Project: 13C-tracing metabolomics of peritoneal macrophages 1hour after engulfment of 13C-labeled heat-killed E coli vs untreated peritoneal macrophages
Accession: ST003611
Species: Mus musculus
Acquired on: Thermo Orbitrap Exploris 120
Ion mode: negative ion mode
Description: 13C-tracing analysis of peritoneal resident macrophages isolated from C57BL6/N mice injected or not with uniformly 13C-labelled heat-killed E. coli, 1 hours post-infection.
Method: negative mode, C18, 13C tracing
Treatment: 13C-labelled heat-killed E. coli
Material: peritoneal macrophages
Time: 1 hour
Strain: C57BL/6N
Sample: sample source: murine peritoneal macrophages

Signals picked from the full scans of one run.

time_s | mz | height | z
32 | 355.996 | 1.1e5 | -
32 | 471.252 | 1.1e5 | -
33 | 351.997 | 6.7e5 | -
33 | 461.082 | 3.8e5 | -
33 | 88.040 | 2.3e5 | -
33 | 477.077 | 2.1e5 | -
33 | 247.057 | 1.4e5 | -
33 | 427.007 | 1.3e5 | -
33 | 192.959 | 1.3e5 | -
33 | 316.981 | 1.0e5 | -
33 | 681.246 | 9.4e4 | -
33 | 338.989 | 9.4e5 | -
33 | 354.984 | 5.2e5 | -
33 | 445.978 | 2.4e5 | -
33 | 399.010 | 2.1e5 | -
33 | 494.092 | 2.1e5 | -
33 | 429.020 | 2.0e5 | -
33 | 444.980 | 1.9e5 | -
33 | 182.997 | 1.7e5 | -
33 | 370.979 | 1.7e5 | -
33 | 510.087 | 1.7e5 | -
33 | 493.027 | 1.6e5 | -
33 | 166.966 | 1.6e5 | -
33 | 445.016 | 1.5e5 | -
33 | 422.061 | 1.5e5 | -
33 | 171.832 | 1.4e5 | -
33 | 274.105 | 1.2e5 | -
33 | 204.004 | 1.2e5 | -
33 | 402.995 | 1.1e5 | -
33 | 426.022 | 9.5e4 | -
33 | 509.241 | 1.0e6 | -
33 | 147.030 | 8.5e5 | -
33 | 261.073 | 4.8e5 | -
33 | 389.060 | 4.6e5 | -
33 | 289.033 | 4.6e5 | -
33 | 508.237 | 4.1e5 | -
33 | 326.989 | 3.9e5 | -
33 | 102.056 | 3.7e5 | -
33 | 289.068 | 3.5e5 | -
33 | 322.045 | 3.2e5 | -
33 | 338.067 | 3.0e5 | -
33 | 506.231 | 2.7e5 | -
33 | 120.032 | 2.6e5 | -
33 | 507.234 | 2.3e5 | -
33 | 303.083 | 2.3e5 | -
33 | 213.017 | 2.1e5 | -
33 | 187.061 | 2.0e5 | -
33 | 111.009 | 1.9e5 | -
33 | 509.022 | 1.7e5 | -
33 | 273.098 | 1.7e5 | -
33 | 201.077 | 1.7e5 | -
33 | 188.056 | 1.5e5 | -
33 | 116.035 | 1.5e5 | -
33 | 513.251 | 1.5e5 | -
33 | 266.958 | 1.5e5 | -
33 | 505.227 | 1.5e5 | -
33 | 271.057 | 1.5e5 | -
33 | 275.089 | 1.4e5 | -
33 | 504.224 | 1.4e5 | -
33 | 275.017 | 1.3e5 | -
33 | 152.986 | 1.3e5 | -
33 | 198.893 | 1.2e5 | -
33 | 199.001 | 1.2e5 | -
33 | 609.225 | 1.2e5 | -
33 | 503.221 | 1.1e5 | -
33 | 415.041 | 1.1e5 | -
33 | 268.983 | 1.1e5 | -
33 | 218.067 | 1.1e5 | -
33 | 313.045 | 9.7e4 | -
33 | 251.063 | 9.3e5 | -
33 | 126.965 | 9.0e5 | -
33 | 129.019 | 8.3e5 | -
33 | 244.023 | 7.8e5 | 1
33 | 640.140 | 7.8e5 | 1
33 | 117.019 | 5.4e5 | -
33 | 167.834 | 5.4e5 | -
33 | 98.974 | 5.2e5 | -
33 | 217.083 | 5.2e5 | -
33 | 165.040 | 4.9e5 | -
33 | 92.928 | 4.7e5 | -
33 | 197.895 | 4.6e5 | 1
33 | 282.963 | 4.3e5 | -
33 | 110.985 | 4.2e5 | -
33 | 342.060 | 4.2e5 | -
33 | 219.087 | 4.1e5 | -
33 | 85.029 | 4.1e5 | -
33 | 445.053 | 4.1e5 | -
33 | 193.035 | 3.7e5 | -
33 | 230.007 | 3.5e5 | -
33 | 161.046 | 3.4e5 | -
33 | 94.925 | 3.3e5 | -
33 | 189.864 | 3.3e5 | -
33 | 326.039 | 3.2e5 | -
33 | 236.078 | 3.2e5 | -
33 | 248.053 | 3.2e5 | -
33 | 245.103 | 3.1e5 | -
33 | 154.975 | 2.8e5 | -
33 | 207.015 | 2.8e5 | -
33 | 346.993 | 2.8e5 | -
33 | 225.110 | 2.7e5 | -
33 | 225.841 | 2.5e5 | -
33 | 206.870 | 2.5e5 | -
33 | 412.882 | 2.4e5 | -
33 | 267.072 | 2.3e5 | -
33 | 260.089 | 2.2e5 | -
33 | 164.838 | 2.1e5 | -
33 | 114.020 | 2.1e5 | -
33 | 158.939 | 2.0e5 | -
33 | 331.055 | 2.0e5 | -
33 | 203.056 | 1.9e5 | -
33 | 119.035 | 1.9e5 | -
33 | 178.884 | 1.9e5 | -
33 | 166.975 | 1.8e5 | -
33 | 99.926 | 1.8e5 | -
33 | 304.061 | 1.8e5 | -
33 | 211.001 | 1.7e5 | -
33 | 287.841 | 1.7e5 | -
33 | 343.020 | 1.6e5 | -
33 | 266.005 | 1.6e5 | -
33 | 227.838 | 1.6e5 | -
33 | 205.072 | 1.6e5 | -
33 | 146.867 | 1.5e5 | -
33 | 406.076 | 1.5e5 | -
33 | 249.040 | 1.4e5 | -
33 | 258.038 | 1.3e5 | -
33 | 103.004 | 1.3e5 | -
33 | 138.890 | 1.3e5 | -
33 | 144.870 | 1.3e5 | -
33 | 422.954 | 1.3e5 | -
33 | 254.913 | 1.3e5 | -
33 | 131.035 | 1.2e5 | -
34 | 115.004 | 9.9e5 | 1
34 | 80.917 | 9.8e5 | -
34 | 162.842 | 8.1e5 | -
34 | 105.019 | 7.7e5 | -
34 | 112.955 | 7.5e5 | -
34 | 88.040 | 7.1e5 | -
34 | 164.840 | 6.9e5 | -
34 | 140.986 | 6.6e5 | -
34 | 332.059 | 6.3e5 | 1
34 | 422.071 | 5.7e5 | -
34 | 425.081 | 5.3e5 | 1
34 | 216.928 | 5.2e5 | -
34 | 154.928 | 5.1e5 | -
34 | 231.099 | 4.1e5 | -
34 | 138.980 | 3.9e5 | -
34 | 367.067 | 3.7e5 | -
34 | 290.088 | 3.6e5 | -
34 | 203.092 | 3.5e5 | -
34 | 158.925 | 3.5e5 | -
34 | 95.952 | 3.4e5 | -
34 | 314.905 | 3.3e5 | -
34 | 231.087 | 3.1e5 | -
34 | 166.835 | 3.0e5 | -
34 | 404.020 | 3.0e5 | -
34 | 171.041 | 2.9e5 | -
34 | 173.009 | 2.8e5 | -
34 | 288.778 | 2.6e5 | -
34 | 212.023 | 2.6e5 | -
34 | 155.012 | 2.4e5 | -
34 | 188.866 | 2.4e5 | -
34 | 87.008 | 2.3e5 | -
34 | 124.991 | 2.3e5 | -
34 | 646.696 | 2.1e5 | -
34 | 166.837 | 1.9e5 | -
34 | 131.045 | 1.9e5 | -
34 | 219.062 | 1.9e5 | -
34 | 178.894 | 1.8e5 | -
34 | 326.065 | 1.8e5 | -
34 | 169.834 | 1.8e5 | -
34 | 290.775 | 1.8e5 | -
34 | 431.036 | 1.7e5 | -
34 | 208.867 | 1.7e5 | -
34 | 224.843 | 1.7e5 | -
34 | 364.945 | 1.7e5 | -
34 | 138.971 | 1.6e5 | -
34 | 379.971 | 1.5e5 | -
34 | 268.870 | 1.5e5 | -
34 | 106.069 | 1.5e5 | -
34 | 190.036 | 1.3e5 | -
34 | 247.033 | 1.2e5 | -
34 | 186.041 | 1.1e5 | -
34 | 257.007 | 1.1e5 | -
34 | 454.976 | 1.1e5 | -
34 | 179.892 | 1.0e5 | -
34 | 243.087 | 1.0e5 | -
34 | 390.900 | 9.9e4 | -
34 | 122.976 | 1.1e6 | -
34 | 203.067 | 8.9e5 | -
34 | 347.040 | 6.1e5 | -
34 | 350.109 | 5.0e5 | -
34 | 215.067 | 4.2e5 | -
34 | 341.999 | 3.8e5 | -
34 | 366.104 | 3.6e5 | -
34 | 245.114 | 3.5e5 | -
34 | 287.052 | 2.6e5 | -
34 | 137.987 | 2.6e5 | -
34 | 351.977 | 2.5e5 | -
34 | 387.089 | 2.3e5 | -
34 | 116.035 | 2.1e5 | -
34 | 226.012 | 2.1e5 | -
34 | 294.029 | 2.1e5 | -
34 | 310.090 | 2.0e5 | -
34 | 243.968 | 1.8e5 | -
34 | 156.925 | 1.6e5 | -
34 | 208.986 | 1.6e5 | -
34 | 236.957 | 1.6e5 | -
34 | 217.072 | 1.5e5 | -
34 | 176.056 | 1.4e5 | -
34 | 288.998 | 1.4e5 | -
34 | 727.722 | 1.3e5 | -
34 | 144.030 | 1.3e5 | -
34 | 251.989 | 1.2e5 | -
34 | 201.071 | 1.2e5 | -
34 | 246.073 | 1.1e5 | -
34 | 478.265 | 9.9e4 | -
34 | 78.919 | 9.0e5 | -
34 | 247.094 | 8.3e5 | -
34 | 226.996 | 7.4e5 | -
34 | 75.009 | 6.0e5 | -
34 | 404.053 | 5.8e5 | -
34 | 401.118 | 4.7e5 | -
34 | 87.009 | 4.7e5 | -
34 | 72.993 | 4.4e5 | -
34 | 183.016 | 4.3e5 | -
34 | 311.093 | 4.2e5 | -
34 | 309.087 | 4.0e5 | -
34 | 173.057 | 4.0e5 | -
34 | 92.034 | 3.4e5 | -
34 | 302.055 | 3.1e5 | -
34 | 352.082 | 2.9e5 | -
34 | 98.025 | 2.7e5 | -
34 | 126.905 | 2.3e5 | -
34 | 155.002 | 2.1e5 | -
34 | 320.056 | 2.0e5 | -
34 | 366.136 | 2.0e5 | -
34 | 211.929 | 1.9e5 | -
34 | 237.989 | 1.9e5 | -
34 | 242.991 | 1.7e5 | -
34 | 293.992 | 1.6e5 | -
34 | 460.028 | 1.5e5 | -
34 | 377.086 | 1.3e5 | -
34 | 173.082 | 1.2e5 | -
34 | 514.247 | 1.1e5 | -
34 | 215.056 | 1.1e5 | -
34 | 166.018 | 7.5e5 | -
34 | 140.012 | 6.7e5 | -
34 | 165.019 | 6.4e5 | -
34 | 110.976 | 4.5e5 | -
34 | 208.028 | 2.5e5 | -
34 | 157.062 | 1.8e5 | -
34 | 130.051 | 1.5e5 | -
34 | 198.918 | 1.4e5 | -
34 | 539.949 | 1.2e5 | -
34 | 321.966 | 1.0e5 | -
34 | 328.058 | 9.7e4 | -
35 | 167.021 | 8.6e5 | 1
35 | 168.043 | 2.5e5 | -
35 | 218.035 | 1.4e5 | -
35 | 280.036 | 1.0e5 | -
35 | 153.869 | 8.3e5 | -
35 | 356.089 | 7.2e5 | -
35 | 155.866 | 5.4e5 | -
35 | 351.073 | 3.2e5 | -
35 | 98.967 | 2.4e5 | -
35 | 542.010 | 2.3e5 | -
35 | 347.053 | 2.3e5 | -
35 | 197.808 | 1.5e5 | -
35 | 466.015 | 1.5e5 | -
35 | 355.086 | 1.5e5 | -
35 | 210.931 | 1.5e5 | -
35 | 350.069 | 1.1e5 | -
35 | 154.869 | 9.6e4 | -
35 | 191.067 | 4.8e5 | -
35 | 218.078 | 1.6e5 | -
35 | 454.066 | 1.6e5 | -
35 | 349.066 | 1.2e5 | -
35 | 189.004 | 6.4e5 | -
35 | 205.083 | 5.5e5 | -
35 | 232.094 | 4.8e5 | -
35 | 309.109 | 1.8e5 | -
35 | 161.057 | 1.8e5 | -
35 | 411.732 | 1.6e5 | -
35 | 161.009 | 1.6e5 | -
35 | 273.120 | 1.4e5 | -
35 | 359.002 | 1.3e5 | -
36 | 175.072 | 6.0e5 | -
36 | 141.017 | 4.5e5 | -
36 | 242.027 | 3.1e5 | -
36 | 288.929 | 2.5e5 | -
36 | 202.083 | 2.2e5 | 1
36 | 246.110 | 1.8e5 | -
36 | 219.099 | 1.7e5 | -
36 | 336.994 | 9.8e4 | -
36 | 216.099 | 4.9e5 | -
36 | 214.049 | 4.7e5 | -
36 | 217.003 | 3.8e5 | -
36 | 760.079 | 3.2e5 | -
36 | 196.112 | 2.8e5 | -
36 | 471.071 | 2.5e5 | -
36 | 182.013 | 2.5e5 | -
36 | 189.088 | 2.1e5 | -
36 | 107.045 | 2.0e5 | -
36 | 219.065 | 1.8e5 | -
36 | 431.091 | 1.1e5 | -
36 | 321.049 | 9.6e4 | -
36 | 74.025 | 8.3e5 | -
36 | 179.056 | 7.5e5 | 1
36 | 102.056 | 6.2e5 | 1
36 | 249.022 | 5.5e5 | -
36 | 221.984 | 5.2e5 | -
36 | 242.080 | 3.8e5 | -
36 | 106.069 | 3.5e5 | -
36 | 540.054 | 3.4e5 | -
36 | 202.048 | 3.1e5 | -
36 | 260.023 | 2.8e5 | -
36 | 274.141 | 2.8e5 | -
36 | 76.031 | 2.5e5 | -
36 | 135.060 | 2.5e5 | -
36 | 243.966 | 2.3e5 | -
36 | 271.004 | 2.2e5 | -
36 | 381.110 | 2.2e5 | -
36 | 292.072 | 2.0e5 | -
36 | 113.036 | 1.6e5 | -
36 | 159.078 | 1.6e5 | -
36 | 243.039 | 1.5e5 | -
36 | 302.101 | 1.4e5 | -
36 | 181.966 | 1.4e5 | -
36 | 354.072 | 1.2e5 | -
36 | 171.139 | 9.4e4 | -
37 | 316.117 | 4.5e5 | -
37 | 150.079 | 3.5e5 | -
37 | 91.050 | 3.3e5 | -
37 | 384.088 | 3.1e5 | -
37 | 235.076 | 2.8e5 | -
37 | 174.088 | 2.3e5 | -
37 | 122.064 | 2.3e5 | -
37 | 295.050 | 2.2e5 | -
37 | 238.091 | 2.0e5 | -
37 | 130.051 | 1.5e5 | -
37 | 127.051 | 1.5e5 | -
37 | 383.161 | 1.5e5 | -
37 | 238.088 | 1.4e5 | -
37 | 584.155 | 1.4e5 | -
37 | 79.957 | 1.3e5 | -
37 | 477.116 | 1.3e5 | -
37 | 494.194 | 1.2e5 | -
37 | 117.056 | 1.1e5 | -
37 | 544.175 | 1.0e5 | -
37 | 466.124 | 9.5e4 | -
37 | 417.155 | 1.0e6 | 1
37 | 118.051 | 9.7e5 | -
37 | 181.072 | 9.2e5 | -
37 | 120.012 | 7.4e5 | 1
37 | 217.048 | 7.1e5 | -
37 | 119.035 | 2.8e5 | -
37 | 579.208 | 2.6e5 | -
37 | 219.045 | 2.0e5 | -
37 | 242.052 | 1.9e5 | -
37 | 497.172 | 1.9e5 | -
37 | 357.050 | 1.9e5 | -
37 | 337.017 | 1.8e5 | -
37 | 194.049 | 1.7e5 | -
37 | 377.086 | 1.6e5 | -
37 | 782.287 | 1.5e5 | -
37 | 220.119 | 1.2e5 | -
37 | 97.041 | 1.2e5 | -
37 | 225.062 | 1.1e5 | -
37 | 319.095 | 1.1e5 | -
37 | 177.968 | 1.1e5 | -
37 | 277.033 | 5.0e5 | -
37 | 278.981 | 4.6e5 | -
37 | 369.120 | 4.6e5 | -
37 | 161.046 | 4.0e5 | -
37 | 245.114 | 3.9e5 | -
37 | 604.210 | 2.4e5 | -
37 | 143.035 | 1.8e5 | -
37 | 580.165 | 1.7e5 | -
37 | 123.023 | 1.3e5 | -
37 | 401.130 | 1.3e5 | -
37 | 164.039 | 1.2e5 | -
37 | 669.203 | 1.1e5 | -
37 | 235.974 | 7.1e5 | -
37 | 234.976 | 5.5e5 | -
37 | 285.989 | 3.3e5 | -
37 | 341.109 | 1.8e5 | -
37 | 443.141 | 1.4e5 | -
37 | 544.188 | 1.2e5 | -
38 | 203.104 | 8.5e5 | -
38 | 160.082 | 4.2e5 | -
38 | 85.029 | 1.1e6 | -
38 | 201.077 | 1.1e6 | -
38 | 173.093 | 1.1e6 | -
38 | 259.082 | 9.6e5 | -
38 | 137.036 | 9.4e5 | -
38 | 121.089 | 8.5e5 | -
38 | 239.093 | 8.3e5 | -
38 | 129.056 | 8.0e5 | -
38 | 231.124 | 7.4e5 | -
38 | 173.046 | 7.0e5 | -
